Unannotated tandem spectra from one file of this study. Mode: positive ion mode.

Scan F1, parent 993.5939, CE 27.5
184.0733 | 10000 / 86.0970 | 2590 / 518.3241 | 2490 / 125.0000 | 1689

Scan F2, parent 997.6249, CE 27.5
184.0735 | 10000 / 86.0971 | 2710 / 520.3401 | 2600 / 125.0001 | 1840

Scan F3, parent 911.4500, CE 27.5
617.2303 | 10000 / 317.1788 | 2220 / 282.9797 | 1670 / 84.9604 | 1050 / 98.9759 | 1030 / 143.0017 | 940 / 264.9690 | 930 / 300.9901 | 790 / 201.0072 | 650 / 161.0124 | 610 / 335.1892 | 580 / 182.9965 | 550 / 144.9808 | 500 / 124.9912 | 430 / 116.9863 | 390 / 240.9691 | 310

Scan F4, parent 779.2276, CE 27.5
469.1746 | 10000 / 427.1644 | 6519 / 98.9759 | 3550 / 84.9604 | 2209 / 237.0283 | 2111 / 219.0178 | 1740 / 325.1323 | 1650 / 116.9863 | 1379 / 251.0956 | 1360 / 513.1657 | 1020 / 56.9657 | 1010 / 110.9756 | 990 / 343.1438 | 800 / 128.9863 | 780 / 445.1752 | 690 / 675.3064 | 670 / 81.0706 | 640 / 293.1058 | 610

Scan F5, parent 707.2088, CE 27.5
245.0508 | 10000 / 365.0932 | 4351 / 425.1143 | 4351 / 185.0295 | 3181 / 143.0190 | 1880 / 263.0614 | 1350 / 161.0297 | 1310 / 197.0296 | 1281 / 305.0718 | 1230 / 275.0612 | 1220 / 173.0297 | 1200 / 155.0188 | 970 / 203.0395 | 920 / 167.0190 | 910 / 227.0401 | 800 / 119.0193 | 770 / 215.0401 | 720 / 145.0347 | 610

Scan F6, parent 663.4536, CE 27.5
327.0779 | 10000 / 551.3286 | 8521 / 607.3907 | 6841 / 383.1407 | 6650 / 439.2036 | 6592 / 495.2664 | 6138 / 57.0708 | 5049 / 663.4532 | 1940 / 251.0469 | 1450 / 147.1164 | 590 / 91.0548 | 570 / 233.0367 | 370

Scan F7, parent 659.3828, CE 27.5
367.1793 | 10000 / 659.3826 | 6812 / 269.1059 | 6362 / 349.1685 | 6221 / 267.0903 | 4971 / 56.9657 | 4241 / 285.1010 | 4209 / 255.0902 | 2920 / 390.1956 | 2380 / 331.1577 | 2020 / 287.1163 | 1660 / 251.0953 | 1600 / 273.1011 | 1420 / 199.0643 | 1180 / 231.0910 | 1160 / 213.0797 | 1120 / 217.0741 | 990 / 292.1217 | 950

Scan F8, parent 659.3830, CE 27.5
349.1688 | 10000 / 331.1581 | 5581 / 367.1795 | 4099 / 659.3832 | 3459 / 56.9657 | 1610 / 390.1954 | 1210 / 372.1852 | 1070 / 199.0645 | 430 / 243.0908 | 430 / 217.0746 | 410 / 213.0797 | 350 / 79.0549 | 340

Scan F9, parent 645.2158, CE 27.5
645.2155 | 10000 / 98.9759 | 3240 / 291.0389 | 2150 / 601.2204 | 1910 / 559.2070 | 1760 / 219.0179 | 1230 / 249.0283 | 1080 / 116.9863 | 960 / 201.0072 | 680 / 143.0016 | 620 / 189.0074 | 540 / 325.1319 | 490 / 161.0125 | 480 / 265.1115 | 480 / 307.1220 | 480 / 445.1756 | 480 / 427.1648 | 470 / 56.9656 | 460

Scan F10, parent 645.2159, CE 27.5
645.2157 | 10000 / 98.9759 | 2981 / 291.0389 | 1930 / 601.2220 | 1820 / 559.2066 | 1650 / 249.0287 | 1100 / 116.9864 | 950 / 219.0180 | 940 / 201.0070 | 680 / 56.9658 | 570 / 143.0019 | 530 / 265.1110 | 530 / 445.1745 | 510 / 158.9966 | 500 / 170.9965 | 490 / 189.0076 | 490 / 237.0284 | 430 / 305.0544 | 430

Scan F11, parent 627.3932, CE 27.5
333.1738 | 10000 / 315.1631 | 4741 / 351.1844 | 1600 / 356.1899 | 1220 / 56.9649 | 1120 / 128.9862 | 630 / 110.9758 | 610 / 374.2006 | 490

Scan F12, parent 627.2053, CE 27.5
627.2053 | 10000 / 98.9759 | 4150 / 409.1535 | 3521 / 583.2105 | 3511 / 541.1967 | 3220 / 307.1219 | 2600 / 451.1645 | 2490 / 237.0283 | 1281 / 56.9657 | 1210 / 116.9863 | 1160 / 219.0180 | 1120 / 289.1110 | 940 / 283.1221 | 880 / 265.1110 | 710 / 110.9758 | 680 / 128.9861 | 650 / 325.1319 | 650 / 427.1633 | 610

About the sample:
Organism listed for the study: Calystegia hederacea
MS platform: Q Exactive
Data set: Reference metabolome of Calystegia hederacea, several tissues, redundant spectra removed
